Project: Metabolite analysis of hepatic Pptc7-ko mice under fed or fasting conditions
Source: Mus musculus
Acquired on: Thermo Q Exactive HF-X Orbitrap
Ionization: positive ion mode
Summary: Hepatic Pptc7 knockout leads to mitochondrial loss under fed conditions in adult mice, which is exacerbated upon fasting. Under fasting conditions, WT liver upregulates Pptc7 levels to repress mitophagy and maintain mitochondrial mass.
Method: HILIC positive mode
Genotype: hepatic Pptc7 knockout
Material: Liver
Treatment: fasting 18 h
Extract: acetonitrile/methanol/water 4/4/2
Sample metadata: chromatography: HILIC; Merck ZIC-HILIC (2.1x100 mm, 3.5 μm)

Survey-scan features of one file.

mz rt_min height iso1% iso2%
114.066 0.03 6.5e6 - -
136.062 0.12 1.0e7 - -
105.043 0.13 9.4e6 - -
685.435 0.26 3.9e6 48 12
104.993 0.31 4.0e6 - -
107.967 0.31 3.7e6 - -
124.087 0.31 3.6e6 - -
663.453 0.44 2.4e7 46 11
488.325 0.45 8.5e6 - -
347.315 0.45 6.0e6 - -
444.298 0.45 4.8e6 - -
364.342 0.45 4.3e6 - -
452.394 0.46 8.7e6 - -
670.467 0.46 8.2e6 - -
471.105 0.46 7.7e6 - -
408.368 0.46 5.6e6 - -
391.341 0.46 5.6e6 - -
457.350 0.46 5.3e6 - -
637.305 0.46 4.9e6 - -
433.284 0.46 4.5e6 - -
367.151 0.47 9.0e7 19 -
216.142 0.47 4.5e7 11 -
232.119 0.47 4.2e7 11 8
496.420 0.47 9.6e6 - -
200.164 0.47 9.5e6 - -
224.056 0.47 9.4e6 - -
148.025 0.47 6.2e6 - -
248.114 0.47 5.8e6 - -
194.009 0.47 4.9e6 - -
473.102 0.47 4.4e6 - -
435.217 0.47 4.3e6 - -
501.375 0.47 3.7e6 - -
297.196 0.48 1.7e7 - -
392.254 0.48 6.9e6 - -
540.447 0.48 5.3e6 - -
305.189 0.48 4.1e6 - -
130.159 0.48 3.8e6 - -
376.259 0.48 3.7e9 23 3
393.286 0.48 1.9e9 23 3
751.511 0.48 2.1e8 53 12
768.538 0.48 1.7e8 50 13
239.118 0.48 1.5e7 16 -
291.193 0.48 5.3e6 - -
375.781 0.48 5.0e6 - -
264.091 0.48 4.2e6 - -
361.235 0.48 3.4e6 - -
338.341 0.49 5.2e7 27 -
434.312 0.49 1.6e7 25 -
485.290 0.49 1.3e7 33 -
489.318 0.49 9.4e6 30 -
502.316 0.49 8.0e6 - -
116.071 0.49 4.8e6 - -
376.730 0.49 4.8e6 38 -
449.348 0.49 3.9e6 - -
398.241 0.50 4.2e8 21 3
773.493 0.50 2.5e8 48 12
414.215 0.50 1.4e8 - -
352.321 0.50 5.6e7 26 -
407.301 0.50 2.7e7 21 -
421.317 0.50 2.7e7 25 6
789.466 0.50 2.4e7 55 20
283.057 0.50 2.2e7 11 -
291.216 0.50 2.0e7 - -
354.336 0.50 2.0e7 - -
308.243 0.50 1.1e7 - -
313.198 0.50 1.1e7 - -
368.315 0.50 9.9e6 - -
374.303 0.50 7.4e6 - -
463.327 0.50 5.6e6 - -
234.152 0.50 5.4e6 - -
326.305 0.50 4.9e6 - -
335.294 0.50 4.5e6 - -
413.323 0.50 3.7e6 - -
242.154 0.51 1.5e8 16 2
336.326 0.51 3.9e7 23 -
120.089 0.51 1.7e7 11 -
380.336 0.51 5.4e6 - -
291.252 0.51 4.9e6 - -
363.310 0.51 4.7e6 - -
385.291 0.51 4.2e6 - -
378.054 0.51 4.2e6 - -
374.477 0.51 4.0e6 - -
491.457 0.52 1.0e7 - -
210.128 0.52 6.2e6 - -
452.395 0.52 6.0e6 24 -
457.349 0.52 3.8e6 - -
415.211 0.53 2.4e9 26 5
432.238 0.53 7.3e8 28 4
119.086 0.53 2.9e8 9 1
437.193 0.53 2.5e8 24 4
212.020 0.53 1.4e8 8 9
453.167 0.53 1.3e8 28 7
281.138 0.53 1.2e8 15 2
846.442 0.53 1.2e8 53 17
135.080 0.53 1.1e8 8 -
531.274 0.53 4.7e7 38 -
397.201 0.53 2.7e7 - -
851.397 0.53 2.4e7 46 21
295.117 0.53 2.0e7 13 -
107.086 0.53 2.0e7 8 -
812.445 0.53 1.7e7 50 15
424.363 0.53 1.7e7 - -
91.055 0.53 1.7e7 8 -
429.318 0.53 1.1e7 - -
350.305 0.53 8.4e6 - -
132.081 0.53 8.2e6 - -
867.370 0.53 7.0e6 40 29
460.269 0.53 6.8e6 - -
118.065 0.53 6.0e6 - -
263.127 0.53 5.8e6 - -
413.195 0.53 5.4e6 - -
105.070 0.53 5.2e6 - -
176.107 0.53 5.0e6 - -
446.253 0.53 4.5e6 43 -
147.065 0.53 4.4e6 - -
129.055 0.53 3.9e6 - -
117.070 0.53 3.7e6 - -
415.759 0.53 3.5e6 - -
256.046 0.53 3.4e6 - -
130.065 0.53 1.3e7 - -
258.206 0.53 7.9e6 - -
548.300 0.53 6.8e6 43 -
496.420 0.53 6.3e6 - -
473.264 0.53 6.2e6 - -
476.263 0.53 5.8e6 - -
459.237 0.53 5.6e6 - -
387.180 0.53 5.4e6 - -
352.307 0.53 5.3e6 - -
372.347 0.53 3.4e6 - -
207.159 0.54 2.8e8 11 -
224.185 0.54 1.0e8 11 -
229.141 0.54 5.8e7 - -
151.096 0.54 2.9e7 - -
468.389 0.54 2.1e7 - -
442.337 0.54 1.7e7 24 -
245.115 0.54 1.2e7 - -
250.178 0.54 1.0e7 - -
370.331 0.54 9.3e6 21 -
89.060 0.54 8.4e6 - -
447.292 0.54 7.0e6 - -
569.229 0.54 3.8e6 38 -
500.379 0.54 3.8e6 - -
392.313 0.54 3.6e6 - -
228.196 0.55 1.7e8 14 1
251.185 0.55 4.8e7 - -
344.316 0.55 3.8e7 - -
384.295 0.55 2.5e7 - -
389.251 0.55 2.2e7 - -
367.269 0.55 1.7e7 - -
268.212 0.55 1.5e7 - -
256.227 0.55 9.0e6 - -
193.159 0.55 8.4e6 - -
211.169 0.55 8.2e6 - -
255.206 0.55 6.7e6 - -
175.148 0.55 5.5e6 - -
138.091 0.55 5.4e6 - -
540.446 0.55 4.6e6 - -
309.227 0.56 2.8e7 - -
273.167 0.56 2.2e7 14 -
512.416 0.56 1.8e7 - -
244.227 0.56 1.4e7 15 -
316.284 0.56 1.4e7 - -
386.326 0.56 5.8e6 - -
465.405 0.56 5.5e6 - -
334.310 0.56 4.6e6 - -
95.086 0.56 4.5e6 - -
109.101 0.56 4.0e6 - -
584.473 0.56 3.6e6 - -
242.211 0.56 3.4e6 - -
326.305 0.56 3.4e6 - -
437.373 0.57 5.1e7 29 4
214.180 0.57 1.9e7 13 -
287.215 0.57 1.1e7 - -
506.275 0.57 9.9e6 - -
230.211 0.57 8.0e6 - -
163.148 0.57 6.9e6 - -
489.248 0.57 6.5e6 - -
199.169 0.57 6.1e6 - -
337.273 0.57 6.1e6 - -
240.196 0.57 6.0e6 - -
385.273 0.57 5.8e6 - -
423.358 0.57 5.7e6 - -
227.212 0.57 5.1e6 - -
459.355 0.57 5.1e6 - -
381.311 0.57 5.0e6 - -
600.468 0.57 4.8e6 - -
339.289 0.57 4.0e6 - -
288.253 0.57 3.9e6 - -
270.217 0.57 3.8e6 - -
409.342 0.57 3.7e6 - -
216.196 0.58 1.3e8 14 -
226.180 0.58 4.5e7 - -
244.191 0.58 3.5e7 13 -
198.185 0.58 2.5e7 12 -
246.152 0.58 1.9e7 15 -
212.164 0.58 1.6e7 - -
114.092 0.58 1.4e7 6 -
181.159 0.58 1.0e7 - -
359.236 0.58 8.0e6 21 -
464.283 0.58 6.0e6 28 -
232.191 0.58 5.1e6 - -
496.272 0.58 4.6e6 27 -
331.205 0.59 1.3e8 17 4
764.522 0.59 1.9e7 45 -
480.278 0.59 1.9e7 31 -
272.258 0.59 1.1e7 16 -
533.325 0.59 1.1e7 27 -
462.267 0.59 8.3e6 23 -
498.288 0.59 8.0e6 32 -
740.522 0.59 6.1e6 51 -
514.283 0.59 5.5e6 26 -
516.299 0.59 5.1e6 28 -
266.172 0.59 4.6e6 - -
792.552 0.59 4.0e6 46 -
300.201 0.59 3.9e6 12 -
531.309 0.59 3.5e6 - -
317.189 0.59 6.4e6 17 -
332.316 0.60 4.6e6 21 -
353.186 0.61 1.6e7 - -
195.123 0.61 8.6e6 9 -
239.149 0.61 8.3e6 11 -
768.553 0.61 6.5e6 47 13
305.157 0.61 6.3e6 15 -
790.537 0.61 5.6e6 52 -
766.535 0.61 5.2e6 - -
473.264 0.61 4.8e6 - -
538.281 0.61 4.4e6 - -
437.193 0.62 3.9e7 27 -
261.131 0.62 1.6e7 11 -
304.284 0.62 1.5e7 17 -
321.131 0.62 4.5e6 17 -
304.299 0.62 4.3e6 23 -
217.104 0.63 1.5e7 9 -
290.269 0.63 3.5e6 20 -
232.061 0.64 3.6e6 - -
173.078 0.65 6.8e6 8 -
104.993 0.66 8.4e6 - -
146.019 0.66 3.5e6 - -
105.043 0.68 8.7e6 - -
537.259 0.72 1.6e7 35 6
298.097 0.72 7.7e6 12 -
786.504 0.72 6.9e6 - -
685.435 0.79 5.1e6 48 -
104.993 0.79 4.4e6 - -
245.186 0.82 7.8e6 14 -
254.172 0.83 1.0e7 12 -
214.180 0.83 4.3e6 10 -
217.104 0.84 1.9e7 9 -
195.123 0.84 8.6e6 9 -
316.212 0.84 4.4e6 17 -
261.131 0.88 1.5e7 11 -
239.149 0.88 1.4e7 11 -
256.175 0.88 4.2e6 12 -
123.056 0.89 8.4e8 7 -
785.501 0.89 8.9e6 - -
164.082 0.89 8.1e6 10 -
124.052 0.89 6.2e6 7 -
300.201 0.91 5.1e6 14 -
305.157 0.92 4.4e6 11 -
283.175 0.92 3.9e6 14 -
79.022 0.95 9.8e6 3 5
181.101 0.95 5.8e6 15 -
198.128 0.96 4.7e8 16 1
91.055 0.96 3.7e7 7 -
573.380 0.96 1.7e7 37 7
321.131 0.96 1.5e7 18 -
132.081 0.96 6.5e6 9 -
106.065 0.96 4.9e6 9 -
860.574 0.98 1.6e7 60 20
612.332 0.98 6.8e6 40 10
104.993 0.98 3.3e6 - -
226.180 1.04 1.5e7 13 1
244.191 1.04 1.1e7 14 -
266.172 1.04 8.0e6 12 -
134.081 1.05 3.3e6 5 -
153.066 1.06 1.8e7 8 -
298.097 1.07 2.3e7 10 1
156.138 1.11 4.9e6 10 -
250.093 1.17 3.5e7 11 1
124.087 1.17 4.0e6 7 -
203.089 1.19 6.8e6 9 -
104.993 1.19 4.4e6 - -
111.056 1.40 8.6e6 6 -
316.321 1.41 1.1e7 21 2
288.289 1.48 3.9e7 18 2
107.967 1.60 3.6e6 - -
182.084 1.77 5.7e6 6 4
124.087 1.87 3.7e6 - -
134.081 1.93 2.0e7 6 1
192.159 1.94 6.0e6 - -
212.059 1.97 7.0e6 6 4
246.152 1.97 5.8e6 14 5
147.076 1.99 4.0e6 6 -
137.065 2.00 3.8e6 - -
136.062 2.03 6.4e7 - -
798.507 2.03 5.0e6 50 15
243.183 2.11 7.5e6 34 -
930.550 2.23 8.5e6 58 17
806.569 2.23 6.0e6 52 -
102.067 2.31 1.0e7 4 -
302.305 2.35 7.9e6 19 2
304.284 2.40 4.3e6 21 -
288.289 2.42 2.0e7 18 2
268.104 2.50 3.3e8 11 1
274.274 2.53 7.3e7 18 2
318.300 2.65 5.7e6 19 2
246.243 2.77 1.8e7 15 1
163.123 2.81 5.0e6 - -
316.321 2.93 8.2e6 20 3
302.305 3.02 1.4e7 20 2
288.289 3.05 3.7e7 18 -
212.118 3.05 1.2e7 14 -
137.046 3.15 1.5e8 6 -
274.274 3.16 1.6e8 17 1
159.028 3.16 2.5e7 6 -
175.002 3.16 4.4e6 7 -
318.300 3.30 9.8e6 19 2
136.048 3.38 3.5e6 - -
246.243 3.39 5.5e7 15 1
136.048 3.50 4.1e6 5 -
114.067 3.53 7.5e7 4 -
776.512 3.54 6.0e6 53 14
218.211 3.77 7.2e7 13 1
130.159 3.78 6.6e6 - -
212.118 3.89 2.6e8 14 1
874.564 3.89 6.9e6 64 20
262.238 3.91 3.8e6 14 -
214.253 4.00 3.4e6 16 -
230.248 4.13 3.7e6 15 -
174.185 4.22 6.1e6 11 -
331.205 4.32 2.3e7 17 4
353.187 4.32 6.2e6 17 4
130.159 4.61 1.7e8 9 -
792.605 4.61 6.3e6 52 16
230.248 5.26 1.2e7 15 1
202.217 5.60 3.6e6 13 -
218.211 5.72 1.3e7 13 1
112.051 5.73 7.5e6 - -
174.185 6.18 4.0e6 11 -
790.537 6.38 5.8e6 49 -
104.993 6.38 3.4e6 - -
124.087 6.40 4.1e6 7 -
663.454 6.42 2.2e7 47 -
792.553 6.42 4.0e6 48 16
202.180 6.48 3.9e6 12 -
766.535 6.50 5.9e6 37 -
768.554 6.52 1.1e7 46 13
318.300 6.54 1.8e7 19 2
218.139 6.56 6.0e6 - -
764.522 6.59 2.5e7 48 -
786.504 6.59 5.4e6 49 -
740.522 6.60 8.9e6 45 -
742.538 6.76 4.4e6 49 -
290.269 6.77 7.0e6 15 -
685.436 6.81 4.9e6 47 -
716.523 6.82 7.3e6 45 13
304.300 6.82 3.8e6 24 3
138.128 6.84 6.1e6 - -
104.993 6.90 5.9e6 - -
291.070 6.97 1.5e7 11 1
307.044 6.98 3.8e6 11 8
262.237 7.00 1.0e7 14 -
828.551 7.02 1.9e7 53 -
627.534 7.02 1.2e7 48 9
810.600 7.08 4.8e7 49 17
834.600 7.08 3.2e7 55 18
832.584 7.08 2.6e7 54 -
830.566 7.08 9.3e6 52 -
299.269 7.08 4.0e6 - -
806.569 7.09 2.0e8 51 27
782.569 7.10 1.9e8 47 -
804.551 7.10 2.1e7 49 -
83.061 7.11 3.4e6 - -
784.583 7.13 8.6e7 44 -
786.600 7.13 7.3e7 46 15
778.536 7.13 4.9e6 58 -
756.554 7.14 4.0e7 45 -
137.046 7.14 3.8e7 6 -
269.088 7.14 1.0e7 - -
772.584 7.14 5.1e6 44 19
758.569 7.15 5.6e8 46 25
780.551 7.15 6.8e7 49 -
796.524 7.15 8.9e6 45 24
730.538 7.15 4.3e6 44 -
744.554 7.16 3.3e6 53 -
732.554 7.17 8.9e6 43 -
734.569 7.17 8.1e6 44 10
291.070 7.18 1.0e7 - -
865.528 7.18 3.8e6 46 20
116.107 7.20 3.8e6 9 -
118.123 7.23 1.3e7 7 -
247.166 7.23 8.1e6 14 -
448.342 7.23 7.0e6 28 -
750.522 7.23 5.9e6 50 15
88.076 7.24 2.6e7 5 -
150.112 7.24 4.0e6 6 -
120.081 7.24 3.9e6 9 -
426.358 7.27 4.9e7 26 2
129.102 7.31 5.5e6 7 -
721.507 7.32 3.4e6 - -
